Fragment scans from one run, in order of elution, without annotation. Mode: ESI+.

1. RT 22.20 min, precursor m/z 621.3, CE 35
466.3/3 467.3/2 484.2/9 485.2/6 559.3/19 560.3/25 603.2/72 604.2/100

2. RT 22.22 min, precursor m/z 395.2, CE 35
129.2/18 147.0/99 230.9/12 249.0/19 333.1/3 341.1/4 358.4/3 359.0/8 376.8/100

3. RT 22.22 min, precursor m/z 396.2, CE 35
129.1/15 147.0/68 148.1/5 231.2/2 232.0/10 248.9/3 249.9/12 334.1/3 342.0/4 359.9/9 377.1/16 378.0/100 387.1/2

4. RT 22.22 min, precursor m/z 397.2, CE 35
129.1/10 147.0/57 148.1/12 232.0/6 233.0/9 250.0/5 251.0/13 310.2/5 311.2/7 313.2/6 328.9/6 350.7/7 361.0/17 366.3/7 378.1/85 379.1/100 381.2/17 387.5/12

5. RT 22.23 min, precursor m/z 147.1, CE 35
69.1/2 91.1/2 101.1/3 105.2/9 111.1/8 119.2/24 126.7/2 128.5/7 129.1/100 130.1/20

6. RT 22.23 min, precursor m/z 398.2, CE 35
129.0/8 147.0/28 148.0/11 261.1/24 313.1/9 314.2/10 336.2/6 352.1/7 353.4/9 361.6/5 362.3/6 366.5/7 367.3/9 379.2/7 380.0/100 383.2/15 388.7/21 389.4/11

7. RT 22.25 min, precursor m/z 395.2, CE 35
127.1/2 129.1/16 147.0/79 231.0/14 248.9/14 333.0/4 341.1/6 358.2/2 359.1/10 376.2/11 376.9/100

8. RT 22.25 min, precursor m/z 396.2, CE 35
129.1/10 147.0/52 148.1/6 231.1/3 232.0/11 249.8/14 334.1/4 342.0/6 360.0/11 376.5/2 377.3/27 378.0/100

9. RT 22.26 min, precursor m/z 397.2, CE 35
128.5/4 129.2/8 147.0/47 148.1/7 232.0/4 233.0/10 249.3/4 250.8/9 335.3/3 343.1/5 351.0/10 360.4/5 361.1/8 378.0/73 379.1/100 381.0/6 387.1/7 387.9/8

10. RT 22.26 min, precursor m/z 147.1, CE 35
69.1/5 91.2/2 100.1/2 101.1/6 105.2/9 111.0/6 119.0/27 129.0/100 130.1/33

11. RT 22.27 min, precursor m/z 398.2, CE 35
129.2/5 147.1/17 148.1/8 231.6/4 251.2/6 252.0/6 261.2/15 312.2/4 343.6/6 352.1/9 354.1/4 379.3/14 380.0/100 381.2/4 382.6/5 383.3/5 388.8/18 389.9/7

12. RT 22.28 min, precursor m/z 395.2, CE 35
129.0/7 147.0/33 231.2/11 248.9/9 333.1/3 340.6/2 341.2/4 359.0/11 376.3/16 377.0/100

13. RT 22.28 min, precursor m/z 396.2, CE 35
129.1/5 147.0/25 148.0/2 231.9/13 249.2/2 250.1/7 334.1/3 342.1/5 360.0/12 377.2/25 378.0/100

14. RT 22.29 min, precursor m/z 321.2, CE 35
103.0/3 120.0/100 128.1/3 146.1/26 157.1/3 164.1/6 166.1/66 192.1/21 216.1/20 234.2/49 262.1/14 275.3/8

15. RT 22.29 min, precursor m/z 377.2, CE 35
127.0/8 187.1/4 231.0/87 255.2/3 315.1/10 317.2/5 318.3/7 341.0/22 358.2/7 359.0/100

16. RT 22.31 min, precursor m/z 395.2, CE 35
129.1/3 147.0/12 231.1/8 249.1/4 340.9/4 358.4/3 359.0/10 376.9/100

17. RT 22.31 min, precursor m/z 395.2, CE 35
128.9/3 147.0/10 232.0/7 249.8/5 342.1/3 359.0/3 360.0/10 376.4/2 377.3/26 378.0/100

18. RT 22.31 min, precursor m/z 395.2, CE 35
129.2/2 146.9/11 148.0/2 213.1/2 214.5/2 232.2/3 233.0/6 250.1/2 334.0/3 351.2/3 360.1/7 361.1/8 377.9/69 379.0/100 387.5/7 388.3/3

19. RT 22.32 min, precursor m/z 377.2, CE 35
127.2/4 175.2/2 187.1/4 231.1/73 237.1/4 297.3/3 315.0/10 317.3/5 318.1/10 340.1/7 341.0/20 358.3/15 359.1/100

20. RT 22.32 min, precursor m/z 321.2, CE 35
97.1/2 120.0/100 146.1/27 157.1/3 164.2/5 166.1/71 192.0/26 216.2/24 234.2/50 262.1/13 275.3/11

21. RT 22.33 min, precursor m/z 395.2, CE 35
147.1/5 231.1/5 249.0/2 359.1/9 376.9/100

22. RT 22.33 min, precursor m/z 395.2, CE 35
147.0/4 232.1/5 359.9/10 377.9/100

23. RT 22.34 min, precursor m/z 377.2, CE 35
127.1/3 187.1/6 231.0/74 255.2/2 297.2/3 315.2/9 318.2/4 340.4/13 341.1/11 358.3/12 359.0/100

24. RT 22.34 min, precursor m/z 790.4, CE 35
299.9/35 456.1/56 541.5/31 553.5/36 653.6/100 685.2/40 740.2/51 745.8/75 772.4/25

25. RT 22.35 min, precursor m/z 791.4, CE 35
251.2/14 398.3/15 451.1/22 490.6/22 506.0/14 572.5/9 587.6/9 599.7/24 662.4/31 701.3/31 729.4/30 747.8/29 755.7/12 761.4/24 773.3/100 774.2/25 781.4/23 783.1/21

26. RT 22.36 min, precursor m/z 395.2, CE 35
147.1/4 231.1/4 359.1/10 376.3/12 377.0/100

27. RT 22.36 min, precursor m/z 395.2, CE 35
147.1/3 232.1/6 360.1/10 377.3/15 378.0/100

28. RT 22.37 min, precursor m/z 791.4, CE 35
418.2/22 484.1/54 540.9/17 542.6/20 611.2/14 637.3/22 641.1/14 643.4/18 645.1/15 652.5/82 657.2/25 670.2/34 682.4/30 719.3/14 746.4/11 747.3/67 773.3/100 774.3/67

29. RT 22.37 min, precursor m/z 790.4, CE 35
730.6/58 746.7/20 773.3/100

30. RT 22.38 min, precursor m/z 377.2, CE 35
127.0/3 187.0/4 231.0/60 315.2/9 317.2/2 318.3/4 340.3/7 341.1/13 359.0/100

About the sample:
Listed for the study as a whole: Physcomitrium patens, blank sample
Mass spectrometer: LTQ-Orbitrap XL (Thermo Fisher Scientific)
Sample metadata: strain: Gransden; tissue: gametophore; organism: Physcomitrium patens; treatment: 14C treatment
Title: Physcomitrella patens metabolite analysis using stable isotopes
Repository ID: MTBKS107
